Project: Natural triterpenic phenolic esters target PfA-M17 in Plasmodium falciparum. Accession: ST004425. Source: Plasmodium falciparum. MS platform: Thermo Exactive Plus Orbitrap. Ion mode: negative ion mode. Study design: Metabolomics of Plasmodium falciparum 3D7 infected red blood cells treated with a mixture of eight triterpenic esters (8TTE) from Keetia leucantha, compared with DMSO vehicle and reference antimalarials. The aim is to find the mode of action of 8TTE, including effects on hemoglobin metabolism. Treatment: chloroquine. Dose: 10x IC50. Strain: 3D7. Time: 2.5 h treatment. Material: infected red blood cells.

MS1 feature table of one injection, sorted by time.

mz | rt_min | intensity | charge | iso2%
116.928 | 7.22 | 1.4e6 | - | -
220.941 | 7.22 | 9.1e5 | - | -
139.979 | 7.22 | 8.6e5 | - | -
166.972 | 7.22 | 5.5e5 | - | -
412.880 | 7.23 | 1.5e6 | - | -
156.990 | 7.23 | 6.4e5 | - | -
510.856 | 7.23 | 7.9e5 | - | -
130.943 | 7.23 | 4.4e5 | - | -
194.938 | 7.23 | 3.2e5 | - | -
122.965 | 7.24 | 1.1e6 | - | -
119.034 | 7.24 | 6.3e5 | - | -
608.833 | 7.24 | 3.9e5 | - | -
220.941 | 7.26 | 1.1e6 | - | -
139.979 | 7.26 | 9.8e5 | - | -
156.990 | 7.26 | 9.0e5 | - | -
204.123 | 7.26 | 8.5e5 | 1 | -
586.851 | 7.27 | 2.0e6 | 1 | 6
684.827 | 7.27 | 5.3e5 | - | -
496.860 | 7.27 | 4.7e5 | - | -
158.924 | 7.27 | 4.7e5 | - | -
132.945 | 7.28 | 5.4e5 | - | -
219.945 | 7.28 | 3.1e5 | - | -
121.969 | 7.29 | 3.2e5 | - | -
153.102 | 7.30 | 6.0e5 | 1 | -
288.216 | 7.30 | 4.6e5 | - | -
196.893 | 7.33 | 8.9e5 | - | -
96.971 | 7.33 | 8.4e5 | - | -
130.943 | 7.33 | 4.4e5 | - | -
221.102 | 7.33 | 3.9e5 | - | -
144.967 | 7.35 | 4.0e5 | - | -
330.227 | 7.35 | 3.2e5 | - | -
280.238 | 7.36 | 3.4e6 | 1 | -
265.167 | 7.36 | 1.7e6 | 1 | 33
344.242 | 7.36 | 1.1e6 | 1 | -
142.971 | 7.36 | 1.0e6 | - | -
275.196 | 7.36 | 9.9e5 | 1 | -
221.102 | 7.36 | 8.0e5 | 1 | -
218.102 | 7.36 | 7.6e5 | 1 | -
174.112 | 7.36 | 7.1e5 | 1 | -
203.091 | 7.36 | 6.8e5 | 1 | -
158.081 | 7.36 | 5.6e5 | - | -
272.185 | 7.36 | 5.3e5 | 1 | -
331.258 | 7.36 | 4.6e5 | 1 | -
124.961 | 7.36 | 3.1e5 | - | -
172.133 | 7.37 | 1.6e6 | 1 | -
327.167 | 7.37 | 1.5e6 | 1 | -
345.274 | 7.37 | 1.5e6 | 1 | -
273.217 | 7.37 | 1.0e6 | 1 | -
310.201 | 7.37 | 8.8e5 | 1 | -
332.242 | 7.37 | 6.9e5 | 1 | -
290.196 | 7.37 | 6.8e5 | 1 | -
229.191 | 7.37 | 5.6e5 | 1 | -
216.159 | 7.37 | 5.2e5 | 1 | -
231.097 | 7.37 | 4.8e5 | - | -
232.118 | 7.37 | 4.5e5 | - | -
222.937 | 7.37 | 3.5e5 | - | -
125.022 | 7.37 | 3.3e5 | - | -
217.107 | 7.37 | 3.2e5 | - | -
412.880 | 7.38 | 1.5e6 | - | -
290.151 | 7.38 | 9.8e5 | 1 | -
235.117 | 7.38 | 6.0e5 | 1 | -
285.253 | 7.38 | 5.9e5 | 1 | -
334.177 | 7.38 | 5.4e5 | 1 | -
383.230 | 7.38 | 5.4e5 | 1 | -
178.951 | 7.38 | 4.9e5 | - | -
175.096 | 7.38 | 3.9e5 | 1 | -
89.024 | 7.39 | 3.5e6 | - | -
174.946 | 7.39 | 2.5e6 | - | -
314.904 | 7.39 | 2.3e6 | - | -
348.192 | 7.39 | 1.3e6 | 1 | -
127.039 | 7.39 | 5.4e5 | - | -
346.177 | 7.39 | 4.7e5 | 1 | -
272.932 | 7.39 | 4.0e5 | - | -
103.039 | 7.40 | 3.3e6 | - | -
198.917 | 7.40 | 1.2e6 | - | -
187.000 | 7.40 | 5.5e5 | - | -
532.838 | 7.40 | 3.2e5 | - | -
164.956 | 7.41 | 1.5e6 | - | -
298.930 | 7.41 | 7.8e5 | - | -
434.862 | 7.41 | 4.1e5 | - | -
336.886 | 7.42 | 4.9e5 | - | -
158.118 | 7.43 | 2.3e6 | 1 | -
174.956 | 7.43 | 2.3e6 | - | -
127.000 | 7.43 | 2.0e6 | 1 | -
155.001 | 7.43 | 2.0e6 | - | -
172.097 | 7.43 | 3.2e5 | - | -
260.974 | 7.44 | 2.6e6 | 1 | -
304.113 | 7.44 | 7.6e5 | 1 | -
150.055 | 7.44 | 6.6e5 | - | -
208.982 | 7.44 | 6.4e5 | - | -
222.978 | 7.44 | 5.8e5 | - | -
201.016 | 7.44 | 5.5e5 | - | -
151.060 | 7.44 | 3.6e5 | - | -
246.959 | 7.44 | 3.4e5 | - | -
102.055 | 7.44 | 3.4e5 | - | -
85.029 | 7.44 | 3.4e5 | - | -
89.024 | 7.45 | 3.6e6 | - | -
222.998 | 7.45 | 8.9e5 | - | -
121.031 | 7.45 | 6.2e5 | - | -
146.045 | 7.45 | 6.1e5 | 1 | -
